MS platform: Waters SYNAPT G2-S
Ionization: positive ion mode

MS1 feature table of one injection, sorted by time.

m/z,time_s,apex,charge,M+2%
114.960,371,2.7e2,-,-
174.123,371,1.8e2,-,-
133.079,372,3.1e2,-,-
156.956,372,1.6e2,-,-
181.101,372,1.3e2,-,-
136.916,372,1.2e2,-,-
115.956,372,1.2e2,-,-
301.072,373,2.7e2,-,-
161.006,373,2.5e2,-,-
127.970,373,2.5e2,-,-
138.958,373,1.8e2,-,-
124.081,373,1.6e2,-,-
220.931,373,1.3e2,-,-
192.935,373,2.9e2,-,-
157.083,373,1.8e2,-,-
163.034,373,1.0e2,-,-
143.953,373,9.1e1,-,-
285.241,374,2.1e2,-,-
313.908,374,2.0e2,-,-
182.956,374,4.7e2,-,-
142.960,374,4.4e2,-,-
285.297,374,3.2e2,-,-
229.138,374,2.9e2,-,-
269.912,374,9.4e1,-,-
161.007,375,3.3e2,-,-
118.079,375,2.6e2,-,-
98.979,375,1.4e2,-,-
114.999,375,1.2e2,-,-
158.092,376,3.7e2,-,-
191.936,376,3.4e2,-,-
214.139,376,2.9e2,-,-
130.153,376,1.6e2,-,-
192.944,376,4.3e2,-,-
144.977,376,3.2e2,-,-
138.964,376,1.4e2,-,-
82.007,376,1.2e2,-,-
89.932,378,3.2e2,-,-
127.973,378,2.6e2,-,-
182.129,378,1.7e2,-,-
105.025,378,1.3e2,-,-
94.958,379,3.4e2,-,-
109.962,379,1.8e2,-,-
131.944,379,1.6e2,-,-
413.272,379,2.7e2,-,-
130.001,379,2.0e2,-,-
192.154,380,4.3e2,-,-
149.018,380,4.2e2,-,-
104.003,380,3.3e2,-,-
179.059,380,2.4e2,-,-
268.909,380,2.2e2,-,-
307.860,380,2.0e2,-,-
154.979,380,1.5e2,-,-
175.105,380,1.2e2,-,-
92.960,381,2.7e2,-,-
97.955,381,2.2e2,-,-
222.957,381,1.3e2,-,-
215.084,381,1.3e2,-,-
193.926,381,1.3e2,-,-
105.946,381,1.2e2,-,-
156.074,381,1.1e2,-,-
287.083,381,1.1e2,-,-
209.924,381,2.3e2,-,-
275.146,381,2.3e2,-,-
138.981,381,1.9e2,-,-
102.121,381,1.3e2,-,-
125.980,383,3.5e2,-,-
137.959,383,3.5e2,-,-
177.122,383,2.7e2,-,-
97.984,383,2.4e2,-,-
214.109,383,3.6e2,-,-
172.972,383,2.3e2,-,-
143.953,383,2.2e2,-,-
170.090,383,1.9e2,-,-
259.112,383,1.7e2,-,-
152.973,383,1.5e2,-,-
170.972,384,2.8e2,-,-
163.033,384,2.2e2,-,-
245.136,384,2.1e2,-,-
98.978,384,1.7e2,-,-
112.045,384,8.6e1,-,-
231.114,385,4.2e2,-,-
138.965,385,1.8e2,-,-
229.138,385,1.8e2,-,-
98.964,385,1.7e2,-,-
301.074,386,3.3e2,-,-
209.922,386,2.6e2,-,-
114.084,386,2.3e2,-,-
151.916,386,2.2e2,-,-
183.093,386,2.0e2,-,-
171.094,387,4.8e2,-,-
172.128,387,3.7e2,-,-
131.923,387,2.6e2,-,-
138.959,387,2.0e2,-,-
124.949,387,1.9e2,-,-
126.965,388,4.9e2,-,-
416.295,388,2.2e2,-,-
285.296,388,2.1e2,-,-
207.983,388,1.8e2,-,-
150.122,388,1.6e2,-,-
114.962,390,3.0e2,-,-
122.053,390,2.8e2,-,-
429.245,390,1.9e2,-,-
241.883,390,1.3e2,-,-
388.258,392,4.4e2,-,-
116.968,392,3.4e2,-,-
173.073,393,5.4e2,-,-
257.098,393,3.8e2,-,-
118.078,393,2.0e2,-,-
140.063,393,1.8e2,-,-
225.110,393,1.1e2,-,-
174.181,393,3.8e2,-,-
110.002,393,1.7e2,-,-
192.936,394,2.0e2,-,-
209.978,394,1.4e2,-,-
111.086,394,1.2e2,-,-
311.200,394,1.0e2,-,-
413.269,395,3.1e2,-,-
214.137,395,1.8e2,-,-
134.935,395,1.8e2,-,-
184.988,395,1.7e2,-,-
136.106,395,1.6e2,-,-
229.102,396,4.1e2,-,-
142.959,396,3.0e2,-,-
181.927,396,3.0e2,-,-
137.958,397,2.6e2,-,-
135.072,397,2.2e2,-,-
140.060,397,2.2e2,-,-
136.924,397,2.2e2,-,-
161.091,397,1.8e2,-,-
115.000,397,1.5e2,-,-
105.026,397,1.1e2,-,-
231.094,399,4.9e2,-,-
141.977,399,4.6e2,-,-
285.240,399,2.4e2,-,-
118.079,399,2.3e2,-,-
115.959,399,1.5e2,-,-
268.910,400,3.4e2,-,-
219.049,400,2.9e2,-,-
209.926,400,2.8e2,-,-
199.146,400,2.5e2,-,-
261.130,400,2.4e2,-,-
312.327,400,2.2e2,-,-
157.997,400,1.9e2,-,-
99.961,400,1.2e2,-,-
105.947,400,9.1e1,-,-
231.098,401,5.0e2,-,-
114.958,401,1.9e2,-,-
177.124,401,1.4e2,-,-
159.109,401,1.4e2,-,-
171.094,404,2.0e2,-,-
182.959,405,4.7e2,-,-
275.147,405,2.7e2,-,-
92.960,405,2.6e2,-,-
220.930,405,1.7e2,-,-
142.956,405,1.4e2,-,-
101.958,405,1.2e2,-,-
247.889,405,1.1e2,-,-
460.322,405,4.6e2,-,-
453.220,405,4.3e2,-,-
190.927,405,2.1e2,-,-
251.121,405,1.8e2,-,-
438.243,405,1.8e2,-,-
192.942,406,3.0e2,-,-
158.956,406,2.2e2,-,-
197.123,406,2.0e2,-,-
144.075,406,1.9e2,-,-
199.178,407,2.7e2,-,-
109.963,407,1.8e2,-,-
218.924,407,1.5e2,-,-
179.985,407,9.7e1,-,-
122.957,407,9.1e1,-,-
156.037,408,4.6e2,-,-
111.962,408,2.9e2,-,-
179.062,408,2.2e2,-,-
317.049,408,1.9e2,-,-
284.297,409,5.2e2,-,-
131.944,409,2.3e2,-,-
208.940,409,1.9e2,-,-
95.966,409,1.7e2,-,-
218.102,409,1.3e2,-,-
157.078,410,5.2e2,-,-
89.932,410,1.8e2,-,-
137.035,411,2.2e2,-,-
183.092,411,1.9e2,-,-
158.090,411,3.4e2,-,-
174.147,411,1.6e2,-,-
261.128,412,2.6e2,-,-
127.950,412,1.5e2,-,-
235.167,412,1.4e2,-,-
187.122,412,1.4e2,-,-
140.960,413,1.7e2,-,-
156.956,413,1.6e2,-,-
90.969,413,9.4e1,-,-
163.034,416,2.4e2,-,-
166.954,416,2.1e2,-,-
177.122,416,1.7e2,-,-
312.325,416,1.6e2,-,-
207.981,416,1.3e2,-,-
504.351,417,5.1e2,-,-
413.270,417,4.1e2,-,-
245.133,418,5.0e2,-,-
497.248,418,4.0e2,-,-
192.154,418,3.8e2,-,-
136.926,418,3.0e2,-,-
150.121,418,2.8e2,-,-
170.090,418,2.3e2,-,-
366.142,418,1.5e2,-,-
214.135,418,1.4e2,-,-
285.299,418,1.3e2,-,-
281.101,418,1.1e2,-,-
122.054,420,2.4e2,-,-
258.883,420,2.0e2,-,-
279.862,420,1.5e2,-,-
173.043,420,9.8e1,-,-
191.938,421,3.0e2,-,-
239.087,421,2.2e2,-,-
174.143,421,1.7e2,-,-
152.974,421,1.1e2,-,-
181.927,422,4.0e2,-,-
285.240,422,2.8e2,-,-
140.989,422,2.2e2,-,-
105.026,422,1.9e2,-,-
273.165,422,1.9e2,-,-
182.956,423,4.1e2,-,-
110.003,423,1.6e2,-,-
174.007,423,1.2e2,-,-
214.911,424,4.7e2,-,-
277.098,424,3.3e2,-,-
133.080,424,3.0e2,-,-
413.276,424,2.6e2,-,-
414.273,424,2.0e2,-,-
114.959,425,2.7e2,-,-
124.080,425,2.5e2,-,-
151.916,425,2.4e2,-,-
138.967,425,2.3e2,-,-
201.882,425,2.2e2,-,-
157.997,425,2.2e2,-,-
170.973,425,1.8e2,-,-
133.058,425,1.8e2,-,-
98.980,425,1.4e2,-,-
259.150,426,3.7e2,-,-
161.007,426,2.9e2,-,-
195.906,426,2.3e2,-,-
197.076,426,1.9e2,-,-
190.928,426,4.5e2,-,-
89.065,426,1.9e2,-,-
230.888,429,4.9e2,-,-
114.964,429,2.9e2,-,-
130.001,429,2.5e2,-,-
503.313,429,2.4e2,-,-
114.085,429,2.2e2,-,-
541.274,429,1.5e2,-,-
158.956,429,1.5e2,-,-
170.114,429,1.2e2,-,-
137.957,430,4.7e2,-,-
95.966,430,1.4e2,-,-
165.085,430,1.1e2,-,-
183.110,430,3.2e2,-,-
261.132,430,2.3e2,-,-
161.090,430,2.1e2,-,-
144.977,430,1.7e2,-,-
97.984,431,2.4e2,-,-
312.326,431,2.1e2,-,-
145.949,431,1.5e2,-,-
191.936,432,4.7e2,-,-
135.074,432,3.2e2,-,-
197.124,432,2.8e2,-,-
207.093,432,1.2e2,-,-
156.956,433,1.8e2,-,-
585.304,433,2.5e2,-,-
245.133,433,1.9e2,-,-
154.977,433,1.9e2,-,-
273.127,433,1.5e2,-,-
547.348,435,3.7e2,-,-
144.075,435,2.8e2,-,-
170.973,435,2.1e2,-,-
158.954,435,1.5e2,-,-
112.960,435,1.5e2,-,-
127.973,435,4.2e2,-,-
181.104,435,2.6e2,-,-
318.228,435,2.6e2,-,-
105.027,435,2.3e2,-,-
101.943,435,2.0e2,-,-
195.117,435,1.3e2,-,-
268.909,436,3.5e2,-,-
285.297,436,2.3e2,-,-
117.929,436,1.5e2,-,-
140.998,436,1.4e2,-,-
285.241,437,3.1e2,-,-
140.988,437,2.4e2,-,-
146.974,438,1.8e2,-,-
199.145,439,2.6e2,-,-
92.959,439,2.1e2,-,-
142.959,442,3.6e2,-,-
213.041,442,3.4e2,-,-
613.355,442,2.7e2,-,-
76.998,442,2.4e2,-,-
109.962,442,2.2e2,-,-
199.176,443,3.9e2,-,-
104.064,443,2.3e2,-,-
222.957,443,2.1e2,-,-
251.123,443,2.0e2,-,-
158.089,444,2.8e2,-,-
289.161,444,5.1e2,-,-
366.142,444,3.5e2,-,-
118.081,444,3.1e2,-,-
138.983,444,2.2e2,-,-
195.907,445,5.1e2,-,-
944.373,445,3.7e2,-,-
127.026,445,2.6e2,-,-
213.104,445,2.3e2,-,-
318.199,445,2.3e2,-,-
105.947,445,2.1e2,-,-
112.949,446,5.1e2,-,-
130.960,446,4.5e2,-,-
97.985,447,2.5e2,-,-
114.961,447,2.2e2,-,-
158.092,447,2.1e2,-,-
143.953,447,2.0e2,-,-
143.101,447,2.9e2,-,-
413.270,448,3.0e2,-,-
197.121,448,2.3e2,-,-
243.117,449,2.9e2,-,-
358.116,449,2.3e2,-,-
114.085,449,2.1e2,-,-
102.947,449,1.7e2,-,-
122.054,449,1.6e2,-,-
945.379,449,1.6e2,-,-
114.963,450,2.4e2,-,-
192.155,451,4.3e2,-,-
230.886,453,3.9e2,-,-
172.972,453,3.2e2,-,-
82.007,453,2.3e2,-,-
118.080,453,2.3e2,-,-
114.957,455,2.0e2,-,-
183.109,457,4.7e2,-,-
312.328,457,2.7e2,-,-
163.033,457,2.6e2,-,-
190.929,458,5.0e2,-,-
287.122,458,2.8e2,-,-
151.917,458,2.1e2,-,-
117.084,460,3.1e2,-,-
158.956,460,2.5e2,-,-
231.117,460,2.4e2,-,-
172.128,461,2.2e2,-,-
147.039,461,1.6e2,-,-
285.129,463,3.9e2,-,-
301.058,463,2.6e2,-,-
209.924,463,2.6e2,-,-
281.051,463,2.5e2,-,-
161.090,463,2.4e2,-,-
245.135,463,2.3e2,-,-
285.239,463,2.2e2,-,-
227.124,467,4.5e2,-,-
218.110,467,3.5e2,-,-
145.029,467,2.4e2,-,-
191.935,468,3.8e2,-,-
156.037,470,5.0e2,-,-
94.958,470,3.4e2,-,-
142.960,470,3.1e2,-,-
207.096,470,2.8e2,-,-
156.070,470,2.3e2,-,-
135.986,470,2.0e2,-,-
161.007,472,2.9e2,-,-
245.111,474,2.8e2,-,-
127.973,474,2.8e2,-,-
261.132,474,2.8e2,-,-
170.093,474,1.7e2,-,-
139.001,479,4.3e2,-,-
219.051,480,3.6e2,-,-
158.185,480,2.9e2,-,-
135.074,480,2.8e2,-,-
125.090,480,2.8e2,-,-
149.090,480,2.0e2,-,-
158.089,481,2.3e2,-,-
124.958,481,2.3e2,-,-
251.016,483,3.9e2,-,-
157.997,483,2.6e2,-,-
216.124,483,2.5e2,-,-
117.951,483,1.5e2,-,-
219.055,485,4.9e2,-,-
269.133,485,3.8e2,-,-
105.063,485,1.7e2,-,-
241.065,487,4.2e2,-,-
271.113,489,4.4e2,-,-
151.051,489,3.3e2,-,-
366.142,489,2.7e2,-,-
138.983,489,2.4e2,-,-
261.128,489,2.2e2,-,-
197.123,492,2.7e2,-,-
413.271,493,3.9e2,-,-
393.185,493,3.0e2,-,-
345.192,493,2.6e2,-,-
109.962,493,2.0e2,-,-
199.177,493,1.9e2,-,-
230.140,494,3.9e2,-,-
140.988,494,3.1e2,-,-
117.084,494,2.7e2,-,-
172.972,494,2.6e2,-,-
97.984,494,2.5e2,-,-
